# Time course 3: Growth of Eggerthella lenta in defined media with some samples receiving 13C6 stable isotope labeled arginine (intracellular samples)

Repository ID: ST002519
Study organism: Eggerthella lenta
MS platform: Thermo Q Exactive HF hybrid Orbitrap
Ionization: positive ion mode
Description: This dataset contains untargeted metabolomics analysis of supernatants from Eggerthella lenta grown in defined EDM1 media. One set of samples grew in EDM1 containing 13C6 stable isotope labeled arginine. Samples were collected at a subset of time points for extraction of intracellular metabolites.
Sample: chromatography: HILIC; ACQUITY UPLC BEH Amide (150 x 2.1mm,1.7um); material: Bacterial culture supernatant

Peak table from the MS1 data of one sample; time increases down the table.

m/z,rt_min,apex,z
99.969,4.30,4.4e4,-
77.999,4.30,4.1e4,-
153.102,4.30,3.7e4,-
221.994,4.31,3.8e4,-
322.286,4.31,3.6e4,-
213.973,4.31,3.1e4,-
74.094,4.32,8.8e4,-
182.969,4.32,5.7e4,-
97.965,4.32,5.5e4,-
99.948,4.32,5.4e4,-
84.045,4.32,4.6e4,-
106.050,4.32,4.2e4,-
118.069,4.32,4.1e4,-
215.034,4.32,3.7e4,-
144.992,4.32,3.4e4,-
193.106,4.32,3.4e4,-
181.015,4.32,2.9e4,-
198.177,4.33,2.7e5,-
196.159,4.33,2.5e5,-
141.953,4.33,2.2e5,-
182.976,4.33,2.1e5,-
182.978,4.33,2.0e5,-
196.154,4.33,1.1e5,-
141.969,4.33,8.1e4,-
196.188,4.33,7.2e4,-
143.118,4.33,5.3e4,-
144.971,4.33,3.1e4,-
214.109,4.34,3.3e5,-
237.232,4.34,1.0e5,-
60.058,4.34,6.4e4,-
104.959,4.34,3.8e4,-
297.918,4.34,3.7e4,-
206.067,4.34,3.4e4,-
199.001,4.34,3.2e4,-
180.150,4.34,2.9e4,-
154.123,4.36,4.3e4,-
124.112,4.36,4.2e4,-
149.024,4.36,2.9e4,-
140.967,4.37,4.8e4,-
233.122,4.38,5.1e4,-
234.115,4.38,4.9e4,-
542.700,4.38,4.2e4,-
156.138,4.38,3.9e4,-
214.122,4.39,8.7e4,-
213.208,4.39,8.3e4,-
141.991,4.39,6.9e4,-
99.013,4.39,6.2e4,-
165.114,4.39,4.7e4,-
135.102,4.39,4.4e4,-
97.972,4.39,3.0e4,-
214.041,4.40,4.8e4,-
318.908,4.40,4.0e4,-
343.212,4.40,4.0e4,-
74.108,4.41,5.0e4,-
437.796,4.41,3.6e4,-
210.185,4.41,3.3e4,-
119.071,4.41,3.1e4,-
258.886,4.42,5.8e4,-
214.058,4.43,9.5e4,-
214.126,4.43,8.5e4,-
219.048,4.43,5.2e4,-
214.204,4.43,5.1e4,-
127.087,4.43,4.1e4,-
198.134,4.43,3.7e4,-
142.004,4.44,1.6e5,-
307.900,4.44,1.3e5,-
215.105,4.44,1.1e5,-
196.156,4.44,8.5e4,-
309.895,4.44,5.2e4,-
80.050,4.44,4.4e4,-
218.091,4.44,4.2e4,-
355.933,4.44,3.0e4,-
196.119,4.44,7.4e4,-
169.977,4.44,6.4e4,-
182.941,4.44,6.1e4,-
90.091,4.44,4.0e4,-
304.892,4.45,9.3e4,-
198.196,4.45,8.8e4,-
196.118,4.45,7.1e4,-
60.057,4.45,5.8e4,-
227.175,4.45,3.8e4,-
126.111,4.45,3.8e4,-
111.055,4.45,3.6e4,-
198.160,4.45,3.5e4,-
141.103,4.45,3.2e4,-
139.992,4.45,3.1e4,-
228.197,4.46,1.5e5,-
147.952,4.46,6.7e4,-
434.822,4.46,6.4e4,-
394.793,4.46,3.0e4,-
88.022,4.46,2.9e4,-
99.014,4.47,8.0e4,-
184.540,4.47,5.5e4,-
153.139,4.47,3.6e4,-
165.139,4.47,3.5e4,-
184.989,4.48,9.9e4,-
206.067,4.48,4.6e4,-
89.107,4.48,4.5e4,-
313.929,4.48,4.2e4,-
254.223,4.48,4.2e4,-
196.190,4.48,4.1e4,-
356.044,4.48,3.5e4,-
313.905,4.48,3.2e4,-
142.004,4.49,1.5e5,-
197.168,4.49,1.1e5,-
215.104,4.49,8.9e4,-
223.054,4.49,4.9e4,-
109.076,4.49,3.8e4,-
141.953,4.50,2.6e5,-
96.972,4.50,2.0e5,-
144.976,4.50,1.1e5,-
174.128,4.50,8.8e4,-
140.967,4.50,7.2e4,-
141.991,4.50,7.1e4,-
214.977,4.50,5.5e4,-
99.969,4.50,5.2e4,-
117.960,4.50,4.6e4,-
390.798,4.50,3.6e4,-
193.106,4.50,3.6e4,-
462.147,4.50,3.6e4,-
181.133,4.50,3.0e4,-
141.953,4.51,2.8e5,-
182.976,4.51,2.2e5,-
111.985,4.51,6.9e4,-
144.957,4.51,6.4e4,-
97.965,4.51,5.8e4,-
178.035,4.51,4.6e4,-
213.974,4.51,4.5e4,-
124.112,4.51,4.5e4,-
371.316,4.51,3.8e4,-
214.067,4.52,2.1e5,-
141.928,4.52,8.1e4,-
217.098,4.52,6.6e4,-
155.974,4.52,6.0e4,-
169.170,4.53,3.7e4,-
214.130,4.54,1.1e5,-
195.186,4.54,9.4e4,-
214.054,4.54,8.8e4,-
194.118,4.54,5.1e4,-
198.196,4.55,8.2e4,-
146.987,4.55,5.2e4,-
97.932,4.55,3.2e4,-
179.064,4.55,3.1e4,-
125.071,4.56,3.2e5,-
214.070,4.56,3.1e5,-
142.991,4.56,2.2e5,-
291.885,4.56,1.6e5,-
392.793,4.56,1.4e5,-
98.972,4.56,1.4e5,-
139.996,4.56,7.3e4,-
182.969,4.56,6.8e4,-
60.058,4.56,6.2e4,-
140.967,4.56,5.8e4,-
128.963,4.56,3.7e4,-
131.163,4.56,3.6e4,-
433.820,4.57,3.0e5,-
330.916,4.57,2.5e5,-
89.940,4.57,1.2e5,-
197.168,4.57,1.1e5,-
176.960,4.57,5.0e4,-
290.269,4.57,4.7e4,-
337.121,4.57,4.3e4,-
161.973,4.57,4.2e4,-
88.968,4.57,3.9e4,-
336.803,4.57,3.6e4,-
198.177,4.58,2.9e5,-
137.000,4.58,1.9e5,-
214.036,4.58,1.9e5,-
234.115,4.58,5.5e4,-
363.790,4.58,4.9e4,-
316.797,4.58,3.8e4,-
130.967,4.59,1.3e5,-
90.091,4.59,4.3e4,-
99.969,4.59,4.3e4,-
101.071,4.59,3.4e4,-
141.953,4.60,2.2e5,-
139.999,4.60,1.5e5,-
214.116,4.60,1.3e5,-
97.514,4.60,8.1e4,-
357.824,4.60,6.4e4,-
431.824,4.60,6.4e4,-
142.000,4.60,5.8e4,-
139.967,4.60,4.2e4,-
206.067,4.60,3.6e4,-
89.507,4.60,1.4e5,-
182.998,4.60,1.2e5,-
182.970,4.60,8.9e4,-
306.902,4.60,8.0e4,-
140.967,4.60,7.9e4,-
331.916,4.60,6.4e4,-
302.916,4.60,5.4e4,-
110.060,4.60,3.7e4,-
192.160,4.60,3.7e4,-
126.111,4.60,3.6e4,-
214.120,4.61,1.3e5,-
97.972,4.61,5.4e4,-
210.185,4.61,3.8e4,-
214.057,4.62,6.4e4,-
73.076,4.63,2.8e5,-
196.121,4.63,6.5e4,-
233.122,4.63,6.0e4,-
197.980,4.63,3.9e4,-
156.150,4.63,3.6e4,-
215.035,4.63,3.4e4,-
419.316,4.64,8.0e4,-
231.130,4.64,6.4e4,-
176.103,4.64,5.4e4,-
201.976,4.64,5.0e4,-
159.027,4.65,5.2e4,-
198.134,4.65,3.7e4,-
100.078,4.66,3.3e4,-
214.112,4.68,2.1e5,-
158.972,4.69,1.5e5,-
99.969,4.69,6.0e4,-
248.863,4.69,5.7e4,-
314.014,4.69,4.2e4,-
112.967,4.69,3.3e4,-
182.995,4.70,2.3e5,-
182.976,4.70,2.2e5,-
182.191,4.70,1.9e5,-
274.274,4.70,1.9e5,1
142.956,4.70,1.4e5,-
327.919,4.70,1.3e5,-
332.912,4.70,9.9e4,-
114.964,4.70,8.7e4,-
435.820,4.70,6.3e4,-
106.050,4.70,5.3e4,-
136.076,4.70,5.2e4,-
218.091,4.70,4.8e4,-
300.202,4.70,4.1e4,-
213.974,4.70,4.1e4,-
183.684,4.70,3.7e4,-
161.973,4.70,3.5e4,-
176.144,4.70,3.3e4,-
197.001,4.71,8.0e4,-
183.030,4.71,7.2e4,-
169.170,4.71,5.1e4,-
145.014,4.71,4.1e4,-
110.060,4.71,3.5e4,-
462.147,4.71,3.2e4,-
214.146,4.72,3.1e5,-
96.972,4.72,2.2e5,-
88.932,4.72,1.4e5,-
364.798,4.72,1.4e5,-
230.248,4.72,9.6e4,-
196.220,4.72,7.1e4,-
190.123,4.72,5.3e4,-
400.822,4.72,4.3e4,-
227.220,4.72,4.2e4,-
214.211,4.72,4.2e4,-
198.160,4.72,3.8e4,-
262.877,4.72,3.2e4,-
119.071,4.72,3.1e4,-
149.023,4.72,2.9e4,-
118.123,4.73,3.2e5,-
286.892,4.73,2.7e5,-
96.961,4.73,1.7e5,-
158.949,4.73,1.3e5,-
214.123,4.73,8.6e4,-
60.058,4.73,8.6e4,-
126.111,4.73,5.0e4,-
142.435,4.73,3.7e4,-
182.291,4.73,3.2e4,-
64.016,4.73,3.1e4,-
165.139,4.73,3.0e4,-
100.932,4.73,3.4e5,-
141.952,4.73,2.7e5,-
141.953,4.73,2.5e5,-
355.041,4.73,2.0e5,-
143.963,4.73,1.6e5,-
246.243,4.73,1.2e5,-
144.975,4.73,9.9e4,-
184.989,4.73,9.7e4,-
405.824,4.73,8.4e4,-
218.154,4.73,7.8e4,-
214.133,4.73,7.8e4,-
219.048,4.73,6.5e4,-
407.824,4.73,5.7e4,-
181.170,4.73,5.6e4,-
277.860,4.73,5.6e4,-
114.935,4.73,4.5e4,-
320.884,4.73,3.8e4,-
355.933,4.73,2.9e4,-
183.985,4.74,1.5e5,-
75.094,4.75,8.4e4,-
232.114,4.75,5.5e4,-
99.014,4.76,1.0e5,-
214.057,4.76,6.0e4,-
228.232,4.76,4.5e4,-
135.102,4.76,4.3e4,-
135.121,4.76,3.1e4,-
182.976,4.77,2.6e5,-
214.035,4.77,2.6e5,-
217.015,4.77,9.0e4,-
112.018,4.77,3.9e4,-
290.269,4.77,2.9e4,-
214.149,4.78,2.6e5,-
141.967,4.78,2.1e5,-
117.085,4.78,1.8e5,-
182.165,4.78,1.0e5,-
197.168,4.78,1.0e5,-
140.967,4.78,6.2e4,-
177.980,4.78,5.7e4,-
156.138,4.78,4.7e4,-
88.969,4.78,3.3e4,-
214.071,4.79,3.3e5,-
89.507,4.79,2.0e5,-
141.929,4.79,8.5e4,-
196.152,4.79,7.4e4,-
116.143,4.80,1.5e5,-
115.979,4.80,7.0e4,-
304.902,4.80,5.4e4,-
137.046,4.81,3.1e5,-
70.942,4.81,6.3e4,-
84.045,4.81,5.4e4,-
71.971,4.81,5.2e4,-
88.022,4.81,3.8e4,-
359.819,4.82,3.0e5,1
96.961,4.82,1.4e5,-
538.723,4.82,1.3e5,-
303.904,4.82,1.3e5,-
464.723,4.82,9.7e4,-
182.939,4.82,7.2e4,-
366.798,4.82,6.9e4,-
505.750,4.82,6.1e4,-
651.681,4.82,5.5e4,-
111.055,4.82,4.0e4,-
200.185,4.82,3.8e4,-
109.076,4.82,3.0e4,-
542.700,4.82,2.9e4,-
318.793,4.83,2.0e5,-
157.170,4.83,9.3e4,-
214.060,4.83,8.0e4,-
214.123,4.83,7.3e4,-
143.154,4.83,5.8e4,-
97.965,4.83,5.7e4,-
140.967,4.83,5.2e4,-
99.969,4.83,4.8e4,-
145.989,4.83,3.6e4,-
80.050,4.83,3.6e4,-
115.095,4.83,3.5e4,-
318.908,4.83,3.4e4,-
264.873,4.84,2.4e5,-
197.168,4.84,8.0e4,-
244.867,4.84,7.7e4,-
60.081,4.84,7.3e4,-
432.823,4.84,5.9e4,-
182.970,4.84,5.4e4,-
179.064,4.84,3.3e4,-
214.146,4.85,3.2e5,-
314.015,4.85,5.1e4,-
210.185,4.85,4.1e4,-
146.097,4.85,3.9e4,-
363.790,4.85,3.5e4,-
326.920,4.85,2.7e5,-
141.989,4.85,9.4e4,-
196.184,4.85,7.8e4,-
183.030,4.85,7.3e4,-
196.220,4.85,7.0e4,-
404.817,4.85,6.2e4,-
103.131,4.85,5.8e4,-
146.987,4.85,5.1e4,-
241.228,4.85,4.3e4,-
126.103,4.85,4.3e4,-
99.055,4.85,4.2e4,-
208.170,4.85,4.1e4,-
214.067,4.86,2.0e5,-
144.989,4.86,1.1e5,-
60.058,4.86,8.2e4,-
183.001,4.86,6.9e4,-
196.188,4.86,5.9e4,-
132.066,4.87,3.5e4,-
214.028,4.88,1.6e5,-
141.969,4.88,8.0e4,-
137.999,4.88,4.5e4,-
144.993,4.88,3.7e4,-
214.055,4.89,8.6e4,-
214.126,4.89,8.2e4,-
140.967,4.89,6.7e4,-
198.177,4.90,2.7e5,-
218.212,4.90,2.4e5,-
154.990,4.90,2.2e5,-
99.092,4.90,8.0e4,-
614.382,4.90,5.2e4,-
127.087,4.90,4.3e4,-
112.076,4.90,3.8e4,-
394.353,4.90,3.7e4,-
622.785,4.90,3.1e4,-
225.205,4.90,3.0e4,-
99.014,4.91,1.3e5,-
337.122,4.91,4.4e4,-
206.067,4.91,3.3e4,-
355.877,4.92,6.0e4,-
640.597,4.92,5.8e4,-
223.054,4.92,4.5e4,-
158.081,4.92,3.1e4,-
100.112,4.93,3.7e5,-
198.177,4.93,2.9e5,-
141.953,4.93,2.4e5,-
214.144,4.93,2.2e5,-
